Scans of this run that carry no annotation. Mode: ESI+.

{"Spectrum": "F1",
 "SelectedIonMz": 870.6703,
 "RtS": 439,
 "data": {"184.073": 10,"685.606": 4,"810.495": 3,"812.613": 100,"870.674": 19}}

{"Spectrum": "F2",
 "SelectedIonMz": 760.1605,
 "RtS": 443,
 "data": {"125.000": 2,"184.074": 100}}

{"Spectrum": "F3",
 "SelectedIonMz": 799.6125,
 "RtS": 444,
 "data": {"184.073": 9,"627.525": 4,"655.571": 2,"656.568": 20,"657.573": 21,"658.575": 100,"751.524": 7,"788.614": 56,"789.621": 4}}

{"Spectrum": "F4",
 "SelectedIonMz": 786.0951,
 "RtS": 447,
 "data": {"125.002": 4,"146.982": 2,"184.073": 100,"580.535": 3,"726.511": 9,"762.603": 9,"763.594": 4,"764.601": 3,"767.644": 4,"768.632": 4,"782.601": 2,"783.566": 4,"784.577": 10,"786.095": 3}}

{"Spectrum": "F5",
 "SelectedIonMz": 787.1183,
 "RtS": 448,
 "data": {"124.999": 3,"184.073": 100,"185.078": 9,"601.515": 4,"602.524": 3,"605.549": 4,"725.516": 4,"726.512": 5,"751.524": 5,"752.529": 3,"762.601": 33,"763.603": 28,"784.583": 45,"785.586": 39}}

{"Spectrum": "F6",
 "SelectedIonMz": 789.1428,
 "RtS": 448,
 "data": {"86.098": 3,"125.000": 7,"184.073": 100,"185.075": 4,"524.372": 2,"786.098": 5}}

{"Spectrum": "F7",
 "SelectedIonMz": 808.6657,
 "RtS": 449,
 "data": {"184.073": 45,"185.076": 6,"262.254": 12,"264.271": 8,"504.348": 6,"505.348": 5,"506.358": 9,"507.363": 6,"610.593": 12,"628.605": 36,"646.614": 7,"667.582": 14,"790.653": 100,"808.671": 69}}

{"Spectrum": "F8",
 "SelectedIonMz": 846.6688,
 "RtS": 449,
 "data": {"184.073": 11,"661.612": 9,"705.584": 3,"788.615": 100,"846.664": 22}}

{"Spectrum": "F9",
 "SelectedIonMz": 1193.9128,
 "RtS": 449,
 "data": {"184.075": 5,"628.537": 2,"751.526": 4,"752.531": 2,"788.611": 71,"789.620": 28,"802.610": 2,"810.594": 75,"811.602": 34,"1193.903": 100}}

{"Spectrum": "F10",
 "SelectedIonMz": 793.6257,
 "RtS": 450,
 "data": {"184.073": 7,"185.076": 3,"186.077": 3,"651.534": 6,"652.536": 94,"735.575": 5,"793.626": 100}}

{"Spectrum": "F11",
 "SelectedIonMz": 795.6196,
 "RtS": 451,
 "data": {"184.073": 5,"262.256": 1,"505.345": 1,"506.358": 1,"605.553": 1,"606.553": 5,"612.551": 2,"615.592": 2,"652.538": 2,"653.451": 1,"653.548": 2,"654.548": 24,"736.547": 2,"795.616": 100}}

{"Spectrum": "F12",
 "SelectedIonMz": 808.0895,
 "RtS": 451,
 "data": {"184.073": 25,"185.078": 5,"414.309": 2,"504.343": 10,"505.349": 4,"506.365": 9,"507.365": 3,"605.547": 4,"665.956": 3,"666.565": 2,"666.597": 2,"767.483": 2,"788.614": 6,"808.090": 100}}

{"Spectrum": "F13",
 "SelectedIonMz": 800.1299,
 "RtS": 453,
 "data": {"184.073": 30,"185.076": 3,"504.339": 3,"605.562": 3,"620.603": 2,"627.527": 11,"628.539": 6,"658.584": 2,"751.523": 15,"752.530": 15,"782.643": 5,"788.615": 100,"789.619": 86,"790.624": 4}}

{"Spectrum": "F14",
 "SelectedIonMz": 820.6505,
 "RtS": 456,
 "data": {"184.073": 14,"679.565": 9,"762.600": 100,"820.646": 38}}

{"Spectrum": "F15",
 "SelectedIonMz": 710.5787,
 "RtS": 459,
 "data": {"293.223": 8,"311.234": 12,"365.302": 100,"385.271": 23,"553.342": 11,"563.535": 7,"608.393": 7,"609.398": 12,"665.434": 11,"665.465": 43,"667.506": 13,"667.543": 11,"675.535": 30,"693.542": 35}}

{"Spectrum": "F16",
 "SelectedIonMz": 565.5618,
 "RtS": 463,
 "data": {"281.299": 6,"282.282": 15,"299.304": 7,"309.329": 6,"310.311": 18,"310.338": 1,"327.338": 7,"361.190": 4,"362.190": 2,"505.390": 1,"547.385": 1,"547.545": 1,"548.393": 3,"565.566": 100}}

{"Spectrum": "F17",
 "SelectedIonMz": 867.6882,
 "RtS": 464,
 "data": {"184.075": 14,"185.078": 3,"262.048": 12,"263.056": 4,"389.306": 25,"392.288": 16,"639.568": 12,"682.585": 4,"780.591": 100,"782.581": 3,"785.589": 13,"809.585": 3,"809.598": 2,"809.631": 3}}

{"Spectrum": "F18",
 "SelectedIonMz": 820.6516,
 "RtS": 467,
 "data": {"184.074": 14,"679.569": 3,"762.599": 100,"820.643": 48}}

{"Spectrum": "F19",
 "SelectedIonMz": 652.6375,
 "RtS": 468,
 "data": {"59.063": 13,"264.268": 4,"282.275": 1,"537.527": 1,"576.581": 4,"594.592": 1,"604.595": 1,"616.600": 5,"634.614": 10,"635.491": 1,"635.506": 1,"635.537": 1,"650.563": 1,"652.635": 100}}

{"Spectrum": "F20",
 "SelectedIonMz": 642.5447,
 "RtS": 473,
 "data": {"105.070": 2,"213.164": 4,"240.273": 5,"293.224": 6,"311.226": 4,"313.269": 2,"385.275": 100,"578.585": 8,"578.606": 3,"624.576": 5,"624.606": 3,"625.511": 6,"625.527": 3,"625.577": 3}}

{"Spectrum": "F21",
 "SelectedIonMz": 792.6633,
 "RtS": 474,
 "data": {"184.072": 12,"186.078": 2,"264.270": 4,"607.555": 3,"651.534": 100,"734.567": 39}}

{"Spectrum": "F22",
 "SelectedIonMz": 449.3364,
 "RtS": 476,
 "data": {"59.064": 58,"350.337": 2,"449.335": 100}}

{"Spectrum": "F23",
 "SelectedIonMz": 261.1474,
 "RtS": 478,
 "data": {"88.117": 15,"98.975": 100,"98.989": 16,"99.978": 26,"140.001": 36,"141.005": 25,"141.048": 10,"158.995": 17,"159.031": 11,"159.998": 20,"160.038": 24,"200.985": 3,"201.063": 15,"201.103": 9}}

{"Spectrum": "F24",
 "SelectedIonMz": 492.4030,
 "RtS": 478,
 "data": {"60.084": 2,"100.114": 4,"101.115": 3,"102.129": 100,"149.022": 2,"307.115": 3,"363.175": 6,"419.237": 4,"475.293": 10,"492.402": 49}}

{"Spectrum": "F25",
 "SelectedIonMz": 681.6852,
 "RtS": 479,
 "data": {"88.113": 12,"264.266": 3,"495.262": 4,"496.269": 9,"551.320": 3,"552.327": 16,"576.571": 6,"594.585": 3,"607.390": 2,"608.392": 17,"608.417": 5,"663.450": 2,"664.452": 100,"681.685": 41}}

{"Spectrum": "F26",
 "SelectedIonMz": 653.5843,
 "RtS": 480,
 "data": {"59.062": 100,"59.074": 13,"88.114": 20,"264.261": 6,"311.244": 13,"311.302": 10,"413.276": 6,"463.397": 8}}

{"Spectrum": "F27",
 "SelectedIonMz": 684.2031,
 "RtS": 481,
 "data": {"147.066": 1,"207.033": 3,"221.083": 5,"267.000": 3,"281.053": 4,"324.989": 1,"341.017": 20,"355.070": 12,"400.989": 3,"429.089": 26,"475.002": 1,"489.059": 1,"667.520": 1,"684.203": 100}}

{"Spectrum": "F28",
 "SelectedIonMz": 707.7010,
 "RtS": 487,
 "data": {"59.063": 3,"88.114": 32,"184.072": 24,"185.074": 3,"262.247": 6,"317.218": 4,"566.550": 10,"590.582": 5,"592.560": 3,"602.592": 15,"620.594": 3,"620.614": 8,"690.618": 3,"707.701": 100}}

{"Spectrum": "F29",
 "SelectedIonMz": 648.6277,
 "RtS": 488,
 "data": {"252.267": 7,"262.255": 3,"263.260": 4,"264.270": 37,"280.262": 2,"282.277": 3,"282.296": 1,"384.387": 2,"612.601": 1,"618.622": 6,"628.611": 1,"630.615": 38,"631.529": 1,"648.624": 100}}

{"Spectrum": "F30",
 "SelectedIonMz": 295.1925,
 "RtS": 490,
 "data": {"127.087": 17,"193.122": 14,"194.091": 14,"199.033": 33,"201.054": 14,"212.133": 18,"212.140": 16,"221.118": 58,"222.122": 38,"239.135": 15,"253.093": 19,"277.218": 28,"278.181": 26,"295.194": 100}}

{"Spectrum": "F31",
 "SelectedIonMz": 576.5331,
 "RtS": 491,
 "data": {"89.060": 1,"102.134": 1,"117.086": 2,"133.084": 2,"133.103": 1,"165.094": 2,"233.200": 2,"321.246": 1,"559.359": 3,"559.386": 13,"576.538": 100}}

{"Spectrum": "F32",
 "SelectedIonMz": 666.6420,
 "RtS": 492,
 "data": {"252.270": 3,"264.268": 14,"282.280": 5,"300.290": 4,"342.305": 4,"364.288": 3,"551.492": 8,"618.617": 4,"630.612": 10,"630.634": 5,"631.553": 11,"648.626": 92,"649.560": 9,"666.635": 100}}

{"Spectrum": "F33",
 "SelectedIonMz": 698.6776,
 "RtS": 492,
 "data": {"59.062": 55,"88.115": 100,"308.208": 59,"311.291": 70,"311.311": 26,"312.294": 7,"425.319": 15,"581.534": 36,"591.383": 9}}

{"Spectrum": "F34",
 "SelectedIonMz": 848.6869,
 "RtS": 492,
 "data": {"184.071": 13,"761.575": 9,"790.628": 100,"848.675": 51}}

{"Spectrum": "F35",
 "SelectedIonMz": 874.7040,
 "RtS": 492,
 "data": {"184.072": 8,"689.639": 43,"816.644": 100,"874.713": 10}}

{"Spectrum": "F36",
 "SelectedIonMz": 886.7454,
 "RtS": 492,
 "data": {"59.061": 1,"184.070": 3,"506.357": 3,"602.321": 4,"630.615": 4,"648.637": 2,"754.576": 4,"810.657": 3,"810.687": 3,"826.523": 3,"826.556": 5,"827.536": 4,"828.695": 2,"886.740": 100}}

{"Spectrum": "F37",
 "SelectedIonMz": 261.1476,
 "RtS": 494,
 "data": {"98.976": 100,"99.979": 43,"101.008": 13,"140.002": 55,"141.005": 47,"141.046": 14,"159.035": 66,"160.001": 31,"160.029": 6,"160.040": 24,"200.970": 14,"201.056": 36,"220.056": 11,"220.089": 41}}

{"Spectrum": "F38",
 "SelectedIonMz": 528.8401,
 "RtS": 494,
 "data": {"367.192": 100,"507.349": 29,"528.838": 45}}

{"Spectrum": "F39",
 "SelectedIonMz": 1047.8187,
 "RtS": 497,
 "data": {"184.073": 30,"282.278": 37,"623.506": 4,"651.534": 100,"656.598": 7,"657.596": 4,"657.629": 6,"1030.783": 76}}

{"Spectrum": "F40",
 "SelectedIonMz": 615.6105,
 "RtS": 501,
 "data": {"313.274": 25,"314.277": 28,"341.306": 24,"342.309": 30,"579.540": 2,"580.539": 100,"598.547": 6}}

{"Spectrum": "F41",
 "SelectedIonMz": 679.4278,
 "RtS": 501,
 "data": {"288.188": 3,"343.050": 9,"399.118": 4,"399.142": 3,"455.157": 7,"455.188": 27,"511.245": 100,"567.302": 26,"567.324": 10,"580.580": 7,"623.374": 39,"679.424": 82}}

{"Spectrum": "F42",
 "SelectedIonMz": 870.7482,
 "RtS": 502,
 "data": {"184.072": 2,"264.268": 2,"632.636": 5,"650.648": 1,"685.602": 2,"783.571": 2,"785.581": 7,"794.689": 15,"810.585": 4,"810.633": 2,"811.584": 3,"812.617": 10,"812.703": 4,"870.746": 100}}

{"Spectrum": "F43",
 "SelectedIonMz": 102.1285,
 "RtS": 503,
 "data": {"53.006": 1,"57.075": 1,"58.068": 4,"60.047": 55,"60.084": 40,"74.099": 2,"102.129": 100}}

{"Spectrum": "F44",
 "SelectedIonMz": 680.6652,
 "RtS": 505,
 "data": {"59.064": 13,"264.266": 1,"439.204": 1,"495.270": 3,"512.239": 1,"551.325": 4,"586.599": 1,"604.599": 4,"607.391": 6,"622.602": 1,"662.646": 2,"663.452": 19,"678.478": 1,"680.665": 100}}

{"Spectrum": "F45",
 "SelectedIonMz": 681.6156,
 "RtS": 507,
 "data": {"59.063": 51,"495.283": 3,"496.268": 14,"551.322": 5,"552.329": 18,"587.582": 3,"604.615": 7,"605.590": 3,"605.612": 7,"608.395": 26,"622.629": 3,"623.620": 4,"663.641": 3,"664.459": 100}}

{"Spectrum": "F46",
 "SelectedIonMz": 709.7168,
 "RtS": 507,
 "data": {"59.062": 2,"88.113": 22,"264.270": 4,"282.274": 1,"586.583": 2,"594.519": 1,"604.604": 11,"608.394": 1,"622.610": 7,"632.638": 1,"664.453": 1,"692.489": 1,"707.427": 2,"709.711": 100}}

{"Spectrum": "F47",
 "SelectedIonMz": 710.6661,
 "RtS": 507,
 "data": {"59.067": 6,"88.114": 100,"89.118": 9,"100.111": 4,"264.269": 7,"283.286": 4,"604.615": 19,"605.608": 47,"605.663": 3,"623.603": 10,"623.635": 6,"665.466": 5,"692.542": 3,"692.641": 5}}

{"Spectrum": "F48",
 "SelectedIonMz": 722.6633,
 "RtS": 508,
 "data": {"100.113": 24,"264.268": 15,"265.272": 10,"321.221": 6,"581.530": 8,"603.675": 7,"604.587": 9,"604.610": 13,"605.606": 100,"607.571": 19,"623.618": 36,"631.616": 22,"662.513": 14,"722.660": 74}}

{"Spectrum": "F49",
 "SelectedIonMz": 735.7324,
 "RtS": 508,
 "data": {"88.114": 32,"184.073": 66,"185.076": 10,"264.267": 4,"612.603": 2,"630.618": 24,"648.626": 11,"733.218": 3,"735.731": 100}}

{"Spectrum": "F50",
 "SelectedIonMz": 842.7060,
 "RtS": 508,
 "data": {"184.073": 100,"185.077": 6,"264.271": 4,"644.630": 6,"657.587": 7,"662.654": 7,"680.651": 4,"757.552": 20,"784.589": 17,"824.652": 5,"824.690": 16,"824.722": 9}}

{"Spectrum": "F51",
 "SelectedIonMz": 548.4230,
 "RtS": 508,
 "data": {"107.049": 3,"149.060": 5,"163.109": 1,"167.069": 2,"241.192": 1,"358.249": 2,"358.272": 2,"374.290": 1,"410.301": 1,"419.353": 12,"475.412": 14,"531.443": 1,"531.481": 4,"548.425": 100}}

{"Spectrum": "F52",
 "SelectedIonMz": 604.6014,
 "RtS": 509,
 "data": {"88.113": 1,"236.238": 2,"252.266": 4,"264.268": 34,"282.279": 4,"292.299": 1,"340.349": 1,"574.592": 3,"586.591": 6,"604.598": 100}}

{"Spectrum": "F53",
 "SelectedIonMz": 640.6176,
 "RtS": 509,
 "data": {"313.272": 3,"339.285": 31,"341.305": 27,"605.548": 100,"623.559": 5}}

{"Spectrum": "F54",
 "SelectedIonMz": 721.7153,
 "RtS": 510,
 "data": {"59.062": 20,"184.072": 22,"185.077": 5,"264.270": 25,"313.141": 6,"579.528": 10,"580.532": 67,"604.603": 100,"606.553": 97,"622.608": 40,"630.614": 20,"661.502": 7,"704.558": 9,"721.718": 48}}

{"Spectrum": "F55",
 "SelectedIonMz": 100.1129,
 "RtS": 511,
 "data": {"53.043": 8,"55.057": 100,"58.067": 5,"83.088": 78,"100.115": 84}}

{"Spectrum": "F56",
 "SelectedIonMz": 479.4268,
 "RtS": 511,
 "data": {"88.114": 100,"89.117": 26}}

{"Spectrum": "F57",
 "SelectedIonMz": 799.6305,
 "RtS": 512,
 "data": {"59.065": 3,"149.024": 7,"150.028": 3,"167.035": 3,"261.145": 2,"279.167": 2,"391.284": 24,"392.288": 24,"410.376": 2,"658.547": 4,"740.493": 3,"740.564": 10,"783.561": 3,"799.631": 100}}

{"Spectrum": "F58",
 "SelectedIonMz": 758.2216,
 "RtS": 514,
 "data": {"147.065": 2,"184.072": 1,"207.033": 2,"221.084": 4,"281.050": 16,"295.105": 1,"326.966": 1,"341.017": 7,"355.069": 5,"415.036": 5,"429.087": 8,"475.003": 1,"503.105": 11,"758.219": 100}}

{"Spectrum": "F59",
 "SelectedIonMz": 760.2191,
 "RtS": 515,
 "data": {"184.073": 30,"281.051": 7,"282.051": 3,"283.048": 5,"341.020": 3,"343.013": 2,"355.070": 2,"429.087": 2,"430.091": 2,"431.086": 3,"503.105": 2,"504.105": 2,"505.104": 6,"760.218": 100}}

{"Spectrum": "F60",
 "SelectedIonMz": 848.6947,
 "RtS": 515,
 "data": {"184.073": 6,"185.075": 1,"471.060": 1,"663.614": 3,"723.336": 2,"723.361": 1,"760.580": 1,"761.582": 10,"788.448": 1,"788.595": 1,"789.594": 2,"789.655": 1,"790.625": 26,"848.689": 100}}

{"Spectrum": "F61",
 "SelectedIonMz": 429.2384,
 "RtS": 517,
 "data": {"59.065": 1,"88.114": 6,"102.129": 4,"103.133": 2,"163.116": 1,"165.092": 5,"233.158": 2,"272.152": 2,"341.023": 1,"368.984": 2,"369.121": 2,"383.332": 13,"383.361": 1,"429.241": 100}}

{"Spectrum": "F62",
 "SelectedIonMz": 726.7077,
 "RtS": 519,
 "data": {"59.064": 7,"88.113": 11,"363.273": 1,"364.262": 1,"453.400": 1,"585.521": 1,"628.548": 4,"667.487": 2,"683.480": 1,"685.426": 5,"708.676": 1,"709.493": 2,"724.377": 1,"726.706": 100}}

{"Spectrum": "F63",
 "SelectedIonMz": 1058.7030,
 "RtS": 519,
 "data": {"184.073": 4,"885.680": 1,"886.669": 3,"887.678": 2,"999.626": 12,"1009.665": 1,"1010.664": 3,"1011.673": 2,"1020.739": 2,"1046.760": 24,"1047.754": 44,"1048.764": 21,"1053.231": 1,"1058.700": 100}}

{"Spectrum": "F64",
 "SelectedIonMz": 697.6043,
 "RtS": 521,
 "data": {"59.063": 13,"577.528": 6,"582.523": 6,"582.542": 4,"599.498": 4,"697.612": 100}}

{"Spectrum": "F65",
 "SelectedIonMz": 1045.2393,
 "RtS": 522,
 "data": {"184.074": 20,"859.636": 10,"860.632": 7,"861.652": 19,"886.666": 8,"984.659": 9,"985.656": 7,"1009.651": 10,"1010.646": 9,"1020.740": 77,"1021.744": 92,"1042.721": 100,"1043.722": 76,"1045.238": 65}}

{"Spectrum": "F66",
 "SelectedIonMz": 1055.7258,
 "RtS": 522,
 "data": {"184.073": 5,"859.662": 2,"885.669": 4,"983.640": 5,"997.744": 9,"1009.673": 3,"1041.720": 4,"1042.723": 31,"1046.751": 100,"1047.758": 87}}

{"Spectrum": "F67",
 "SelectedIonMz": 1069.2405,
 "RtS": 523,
 "data": {"863.686": 6,"885.672": 100,"886.675": 36,"1009.665": 82,"1010.665": 44,"1069.233": 45}}

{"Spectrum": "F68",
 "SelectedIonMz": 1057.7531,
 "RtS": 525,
 "data": {"184.073": 5,"885.671": 7,"1009.662": 8,"1046.756": 100,"1047.752": 3,"1057.744": 26}}

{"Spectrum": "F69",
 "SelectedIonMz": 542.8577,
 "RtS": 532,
 "data": {"367.192": 100,"535.381": 28,"542.856": 51}}

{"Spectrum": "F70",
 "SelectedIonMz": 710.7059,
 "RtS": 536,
 "data": {"59.062": 6,"88.114": 2,"367.199": 2,"411.327": 1,"413.365": 2,"467.408": 1,"543.878": 1,"544.361": 2,"634.638": 4,"665.460": 1,"692.655": 2,"693.593": 2,"693.708": 2,"710.702": 100}}

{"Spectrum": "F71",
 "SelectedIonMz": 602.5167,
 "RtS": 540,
 "data": {"88.113": 23,"212.119": 3,"367.188": 1,"384.315": 1,"415.265": 1,"416.257": 1,"417.262": 2,"483.350": 1,"525.229": 1,"529.483": 1,"585.384": 1,"585.459": 1,"600.598": 1,"602.519": 100}}

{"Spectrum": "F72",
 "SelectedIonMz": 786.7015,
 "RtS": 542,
 "data": {"88.113": 14,"184.073": 17,"367.318": 1,"603.526": 1,"645.482": 1,"699.484": 1,"699.589": 3,"726.492": 1,"727.512": 1,"784.076": 1,"784.187": 1,"786.698": 100}}

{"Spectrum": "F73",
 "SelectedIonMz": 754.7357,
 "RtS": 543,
 "data": {"59.064": 10,"88.113": 100,"363.285": 11,"549.484": 5,"571.469": 20,"571.522": 19,"613.545": 4,"695.441": 15,"695.466": 5,"695.503": 28,"696.692": 15,"719.582": 4,"752.240": 4,"752.287": 11}}

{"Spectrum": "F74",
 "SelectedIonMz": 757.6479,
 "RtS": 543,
 "data": {"59.063": 5,"83.087": 2,"100.113": 13,"146.982": 7,"184.074": 4,"552.507": 9,"573.475": 4,"574.487": 20,"574.507": 6,"697.480": 4,"697.594": 5,"698.484": 63,"757.642": 100}}

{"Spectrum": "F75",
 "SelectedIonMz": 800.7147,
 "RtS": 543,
 "data": {"102.127": 31,"149.024": 21,"150.029": 21,"184.073": 29,"391.289": 44,"392.288": 100,"393.287": 38,"627.525": 30,"701.591": 28,"718.674": 21,"740.486": 26,"740.549": 23,"741.483": 64,"742.713": 21}}

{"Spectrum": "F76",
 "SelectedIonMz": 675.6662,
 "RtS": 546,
 "data": {"360.353": 20,"640.628": 100,"658.640": 2,"675.666": 11}}

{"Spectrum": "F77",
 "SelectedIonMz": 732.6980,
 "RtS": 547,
 "data": {"88.114": 11,"184.073": 36,"185.075": 1,"547.335": 3,"591.574": 1,"715.582": 2,"730.211": 1,"732.691": 100}}

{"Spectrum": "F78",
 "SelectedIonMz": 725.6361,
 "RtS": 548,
 "data": {"59.065": 11,"335.124": 9,"361.270": 4,"362.273": 3,"364.261": 3,"413.269": 6,"542.484": 4,"542.496": 4,"627.527": 6,"665.444": 4,"665.476": 3,"666.485": 10,"708.467": 3,"725.635": 100}}

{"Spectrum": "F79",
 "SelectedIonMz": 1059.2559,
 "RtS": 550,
 "data": {"184.074": 11,"864.712": 5,"887.721": 4,"888.655": 8,"1011.697": 8,"1012.700": 7,"1046.763": 40,"1047.752": 39,"1047.797": 6,"1048.774": 100,"1049.781": 63,"1050.768": 5,"1050.801": 6,"1059.247": 32}}

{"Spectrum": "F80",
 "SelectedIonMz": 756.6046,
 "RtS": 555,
 "data": {"100.111": 6,"146.983": 14,"337.242": 59,"366.137": 6,"397.300": 7,"416.304": 5,"441.234": 4,"551.503": 21,"573.485": 47,"680.621": 5,"696.585": 100,"697.479": 86}}

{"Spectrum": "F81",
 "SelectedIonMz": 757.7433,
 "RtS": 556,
 "data": {"83.087": 2,"100.113": 24,"146.982": 1,"184.070": 1,"337.239": 3,"338.243": 1,"338.258": 1,"552.506": 3,"574.486": 5,"697.474": 1,"697.588": 10,"698.484": 8,"755.323": 1,"757.744": 100}}

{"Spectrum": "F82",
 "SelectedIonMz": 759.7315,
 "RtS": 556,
 "data": {"100.113": 14,"101.116": 4,"102.093": 4,"102.129": 20,"184.073": 100,"185.076": 6,"337.240": 7,"605.549": 4,"640.625": 11,"696.591": 13,"699.480": 5,"741.622": 4,"757.158": 4}}

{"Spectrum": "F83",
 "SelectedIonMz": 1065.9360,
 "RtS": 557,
 "data": {"149.024": 16,"167.034": 7,"391.285": 100,"640.631": 74,"675.670": 26,"948.736": 17,"977.783": 6,"978.769": 27,"980.776": 6,"996.757": 7,"1049.775": 15,"1050.786": 12,"1055.792": 10,"1056.786": 16}}

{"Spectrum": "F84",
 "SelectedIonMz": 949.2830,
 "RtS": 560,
 "data": {"59.064": 3,"184.074": 25,"185.078": 1,"949.286": 100}}

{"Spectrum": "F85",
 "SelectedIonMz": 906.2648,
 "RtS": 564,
 "data": {"184.072": 1,"221.085": 3,"281.053": 3,"295.099": 1,"341.018": 5,"355.068": 11,"400.988": 2,"415.033": 2,"429.087": 13,"503.095": 2,"811.599": 1,"818.786": 1,"872.714": 2,"906.260": 100}}

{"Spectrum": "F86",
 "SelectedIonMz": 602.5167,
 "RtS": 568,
 "data": {"88.113": 39,"212.119": 7,"414.270": 1,"415.252": 1,"441.379": 1,"525.225": 3,"555.277": 2,"600.600": 1,"602.522": 100}}

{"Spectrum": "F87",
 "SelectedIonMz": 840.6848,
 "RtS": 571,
 "data": {"184.076": 7,"494.424": 10,"599.502": 10,"625.504": 6,"655.566": 100,"657.538": 8,"699.516": 7,"699.549": 11,"725.555": 9,"758.507": 8,"763.507": 56,"775.542": 36,"782.569": 25,"793.552": 25}}

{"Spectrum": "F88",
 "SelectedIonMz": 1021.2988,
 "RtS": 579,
 "data": {"59.063": 3,"184.073": 12,"962.753": 1,"996.757": 1,"1018.467": 1,"1019.742": 1,"1021.307": 100}}

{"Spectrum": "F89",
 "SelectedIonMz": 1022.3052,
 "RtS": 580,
 "data": {"59.063": 3,"184.073": 14,"839.694": 4,"963.672": 5,"963.700": 5,"974.751": 2,"1022.308": 100}}

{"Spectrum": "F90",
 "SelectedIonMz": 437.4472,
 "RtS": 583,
 "data": {"59.065": 5,"88.113": 100,"149.023": 24,"150.027": 9,"167.033": 8,"256.965": 18,"262.152": 5,"295.191": 10,"350.343": 16,"367.201": 15,"377.201": 21,"392.292": 23,"420.328": 10,"437.447": 63}}

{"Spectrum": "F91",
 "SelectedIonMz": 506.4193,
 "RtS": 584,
 "data": {"88.114": 69,"102.130": 17,"116.145": 96,"446.195": 3,"453.225": 4,"471.213": 3,"506.421": 100}}

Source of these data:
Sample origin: Mus musculus
Sample: material: retina; health: control; enos background: +/+; genotype: db/m
Project: Metabolomics Workbench ST000672 - GNPS - Diabetic Microvascular Plasma/Tissue Comparison (part II)
Keywords: Metabolomics Workbench, ST000672, MS analysis
Repository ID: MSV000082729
